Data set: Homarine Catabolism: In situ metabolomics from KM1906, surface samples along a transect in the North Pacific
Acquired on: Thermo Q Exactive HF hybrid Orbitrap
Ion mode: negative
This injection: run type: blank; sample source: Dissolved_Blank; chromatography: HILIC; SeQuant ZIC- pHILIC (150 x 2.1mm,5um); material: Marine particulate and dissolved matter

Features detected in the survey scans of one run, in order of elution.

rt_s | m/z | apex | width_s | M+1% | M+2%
264 | 123.897 | 4.3e4 | 10 | - | -
265 | 212.019 | 1.3e5 | 8 | - | -
265 | 164.001 | 7.8e4 | 24 | - | -
266 | 337.331 | 5.3e4 | 7 | - | -
266 | 128.034 | 3.5e4 | 6 | - | -
267 | 146.097 | 7.2e4 | 17 | - | -
267 | 122.967 | 7.1e4 | 23 | - | -
268 | 98.024 | 9.4e4 | 38 | - | -
268 | 208.934 | 7.0e4 | 32 | - | -
269 | 82.040 | 2.9e5 | 6 | - | -
269 | 91.029 | 2.8e5 | 8 | - | -
269 | 145.051 | 2.7e5 | 5 | - | -
269 | 65.013 | 2.2e5 | 7 | - | -
269 | 68.013 | 1.7e5 | 12 | - | -
269 | 136.051 | 1.5e5 | 9 | - | -
269 | 65.997 | 1.3e5 | 15 | - | -
269 | 111.055 | 1.2e5 | 19 | - | -
269 | 148.051 | 1.2e5 | 15 | - | -
269 | 110.035 | 1.1e5 | 16 | - | -
269 | 147.067 | 8.9e4 | 7 | - | -
269 | 97.040 | 8.9e4 | 12 | - | -
269 | 144.975 | 6.8e4 | 13 | - | -
269 | 63.961 | 5.3e4 | 7 | - | -
269 | 93.018 | 4.9e4 | 8 | - | -
269 | 158.016 | 4.4e4 | 11 | - | -
270 | 95.975 | 9.4e4 | 88 | - | -
270 | 156.943 | 6.6e4 | 8 | - | -
271 | 157.086 | 5.6e4 | 13 | - | -
271 | 265.158 | 5.4e4 | 10 | - | -
272 | 117.928 | 5.0e4 | 7 | - | -
272 | 164.035 | 4.4e4 | 10 | - | -
273 | 165.981 | 5.6e4 | 13 | - | -
274 | 155.946 | 9.3e4 | 46 | - | -
274 | 216.921 | 5.7e4 | 7 | - | -
274 | 82.960 | 5.9e4 | 8 | - | -
275 | 132.056 | 2.9e5 | 14 | - | -
275 | 92.024 | 2.3e5 | 7 | - | -
275 | 105.045 | 1.7e5 | 6 | - | -
275 | 81.045 | 1.6e5 | 7 | - | -
275 | 134.035 | 1.2e5 | 12 | - | -
